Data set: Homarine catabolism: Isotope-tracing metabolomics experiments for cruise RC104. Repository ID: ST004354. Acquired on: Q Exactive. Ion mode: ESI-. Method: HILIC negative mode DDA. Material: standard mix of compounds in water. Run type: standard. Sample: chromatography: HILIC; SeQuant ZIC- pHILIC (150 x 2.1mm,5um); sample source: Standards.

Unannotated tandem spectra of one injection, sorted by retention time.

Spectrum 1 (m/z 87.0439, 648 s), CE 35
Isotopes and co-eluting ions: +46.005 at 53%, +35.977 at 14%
73.047|37 73.070|35 87.044|999

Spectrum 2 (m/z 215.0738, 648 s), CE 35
65.957|114 66.965|210 74.993|15 92.049|31 93.033|6 93.053|38 132.983|27 138.039|30 139.042|19 142.996|34 144.000|51 144.008|39 147.100|70 148.961|85 149.116|124 158.008|12 159.011|18 171.019|10 172.004|8 174.941|23 188.953|10 191.975|9 192.951|20 215.074|999

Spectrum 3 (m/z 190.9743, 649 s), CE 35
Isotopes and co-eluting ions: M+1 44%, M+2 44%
74.993|6 90.970|6 132.984|14 150.958|12 164.939|11 190.974|999

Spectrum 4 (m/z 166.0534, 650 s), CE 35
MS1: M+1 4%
79.956|475 80.964|38 166.054|999

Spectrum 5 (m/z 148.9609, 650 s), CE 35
74.993|538 75.993|17 90.932|18 106.040|39 148.961|999

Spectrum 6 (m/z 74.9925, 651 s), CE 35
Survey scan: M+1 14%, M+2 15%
74.993|999

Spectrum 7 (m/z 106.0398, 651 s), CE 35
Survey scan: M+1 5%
59.995|27 64.018|135 65.013|146 70.905|6 73.962|6 79.029|7 103.008|5 106.040|999

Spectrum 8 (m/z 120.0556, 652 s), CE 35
58.986|19 61.987|43 62.002|17 65.013|20 79.029|53 80.001|18 120.056|999

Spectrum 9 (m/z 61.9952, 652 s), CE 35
61.987|999 61.995|242

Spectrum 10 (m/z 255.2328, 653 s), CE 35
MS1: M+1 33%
74.993|10 172.976|6 207.948|6 221.152|10 241.922|6 241.935|6 250.940|6 255.233|999

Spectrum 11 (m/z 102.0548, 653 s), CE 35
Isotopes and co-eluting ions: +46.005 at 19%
53.055|32 54.636|40 62.551|33 63.315|33 73.028|652 73.109|34 102.055|999

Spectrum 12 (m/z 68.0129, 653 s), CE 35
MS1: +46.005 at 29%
50.002|360 59.432|11 65.997|30 68.013|999

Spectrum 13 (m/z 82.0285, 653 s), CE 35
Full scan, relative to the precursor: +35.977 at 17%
64.018|56 65.997|115 66.009|72 70.101|21 82.029|999

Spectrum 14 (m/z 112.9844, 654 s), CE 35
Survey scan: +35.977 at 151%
68.995|999 112.984|62

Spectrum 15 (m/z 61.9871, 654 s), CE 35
61.987|999 61.995|242

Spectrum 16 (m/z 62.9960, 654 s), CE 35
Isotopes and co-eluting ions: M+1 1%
60.992|6 62.996|999

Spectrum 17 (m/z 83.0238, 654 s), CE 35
65.013|8 76.047|7 83.024|999

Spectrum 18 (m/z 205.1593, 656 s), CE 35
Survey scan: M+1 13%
205.159|999

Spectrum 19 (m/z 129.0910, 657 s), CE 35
51.046|127 54.988|131 56.907|131 65.013|322 68.997|149 69.982|157 72.978|129 73.062|168 89.013|179 106.065|163 129.091|999

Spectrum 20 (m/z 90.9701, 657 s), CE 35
50.002|76 59.889|8 59.966|19 65.013|10 74.990|170 75.961|9 90.970|999

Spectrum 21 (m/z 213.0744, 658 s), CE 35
63.961|93 64.969|204 65.968|14 66.965|8 92.049|30 93.053|35 136.043|27 137.046|17 141.001|38 142.004|49 146.097|7 147.100|70 148.112|15 149.116|118 156.012|17 157.015|22 213.078|999

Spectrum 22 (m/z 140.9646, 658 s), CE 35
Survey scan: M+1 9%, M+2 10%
63.961|46 74.993|999

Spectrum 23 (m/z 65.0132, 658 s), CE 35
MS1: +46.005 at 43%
64.006|15 64.969|12 65.013|999

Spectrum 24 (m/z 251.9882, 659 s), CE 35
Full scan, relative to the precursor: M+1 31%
70.017|17 94.980|56 161.971|23 178.935|79 193.998|24 219.962|569 222.184|36 222.194|17 225.941|23 249.973|59 251.989|999

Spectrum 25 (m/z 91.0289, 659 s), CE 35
50.002|226 59.966|82 64.018|28 74.990|650 75.961|48 78.010|26 91.029|999

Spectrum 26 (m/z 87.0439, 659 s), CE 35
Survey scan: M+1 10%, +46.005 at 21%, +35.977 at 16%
61.817|33 87.044|999

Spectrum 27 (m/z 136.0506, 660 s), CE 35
62.050|145 63.961|284 65.013|341 67.029|207 73.937|185 75.993|221 76.990|198 77.964|275 79.956|483 96.032|281 106.040|237 109.039|269 118.040|411 119.987|324 136.051|999

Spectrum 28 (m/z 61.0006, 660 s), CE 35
60.992|999

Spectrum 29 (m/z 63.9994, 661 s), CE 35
62.996|8 63.961|40 63.991|999 63.999|260

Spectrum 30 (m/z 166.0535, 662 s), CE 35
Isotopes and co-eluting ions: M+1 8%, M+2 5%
79.956|447 80.964|38 122.032|17 166.054|999
